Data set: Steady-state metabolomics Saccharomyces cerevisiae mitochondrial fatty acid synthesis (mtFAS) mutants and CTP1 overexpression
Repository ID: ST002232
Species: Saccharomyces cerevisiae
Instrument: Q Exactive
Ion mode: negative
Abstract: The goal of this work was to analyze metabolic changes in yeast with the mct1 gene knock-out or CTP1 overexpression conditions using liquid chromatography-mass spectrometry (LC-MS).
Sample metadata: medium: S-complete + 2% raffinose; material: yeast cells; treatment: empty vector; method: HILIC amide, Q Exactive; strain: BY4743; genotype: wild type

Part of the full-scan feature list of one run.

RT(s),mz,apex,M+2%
606,74.025,2.1e7,-
610,118.051,2.4e8,-
610,175.061,3.8e7,1
610,74.025,3.5e7,-
613,118.052,8.8e7,2
613,118.051,1.8e8,1
613,175.061,2.7e7,1
613,74.025,2.6e7,-
615,106.041,2.2e7,-
616,118.051,1.1e8,-
616,175.061,3.0e7,-
619,118.051,7.7e7,5
619,175.061,2.1e7,-
621,118.051,2.4e7,-
622,118.051,3.2e7,-
624,118.051,3.2e7,5
628,118.051,3.7e7,-
628,74.025,2.5e7,-
630,74.025,2.7e7,-
632,74.025,3.3e7,-
632,175.061,2.1e7,-
634,74.025,3.7e7,1
636,74.025,3.8e7,-
637,404.104,2.6e7,4
638,74.025,3.1e7,-
642,341.109,2.6e7,-
647,488.162,5.4e7,5
655,133.015,3.9e7,-
657,145.062,8.0e7,-
661,129.039,3.6e7,-
662,128.036,6.3e8,-
663,146.046,1.5e9,1
663,102.056,2.4e8,-
664,129.039,3.7e7,-
665,306.077,2.3e8,4
665,133.015,3.1e7,-
665,88.041,6.7e7,-
666,133.015,3.3e7,-
670,132.034,4.4e7,-
671,131.047,3.1e7,-
671,114.020,2.6e7,-
672,88.041,1.4e8,1
672,115.004,6.3e7,-
672,104.036,3.8e7,-
674,88.041,1.3e8,-
674,132.030,7.3e8,-
679,175.036,1.3e8,1
684,88.041,5.2e7,-
685,242.080,4.5e7,-
691,88.041,2.9e7,-
697,154.062,2.3e8,-
703,156.991,2.8e7,-
706,96.960,1.5e8,-
707,132.031,5.1e7,1
708,96.960,2.9e8,-
709,96.960,5.4e8,-
709,174.938,2.9e7,-
709,96.961,6.8e8,-
710,96.960,7.3e8,-
713,96.960,8.7e8,-
715,96.960,1.0e9,-
716,179.056,2.7e7,-
716,96.960,1.3e9,-
721,96.961,1.4e9,-
721,98.956,5.2e7,-
723,96.960,1.6e9,-
724,96.961,1.6e9,-
724,98.956,5.8e7,-
724,96.960,1.6e9,-
726,96.960,1.6e9,-
727,96.960,1.7e9,-
729,542.686,2.3e7,-
730,96.959,5.5e7,-
730,444.718,2.6e7,-
731,308.795,4.9e7,-
731,406.762,3.5e7,-
731,234.880,2.4e7,-
732,96.959,5.8e7,-
733,232.883,2.8e8,-
733,504.730,5.5e7,-
733,640.653,3.7e7,-
733,96.960,2.0e9,-
735,96.960,2.1e9,-
735,368.806,3.9e7,-
735,346.056,7.3e7,2
735,606.075,4.8e7,-
736,96.960,2.3e9,4
736,194.928,2.0e8,8
736,444.023,6.9e7,-
737,96.960,2.0e9,-
739,96.961,1.2e9,-
740,420.996,8.3e7,-
741,323.029,6.2e7,2
741,565.048,9.6e7,5
742,96.963,2.3e7,-
744,439.075,4.9e7,-
744,78.959,3.6e7,-
745,96.970,5.8e7,-
746,78.959,4.6e7,-
746,89.025,2.5e7,-
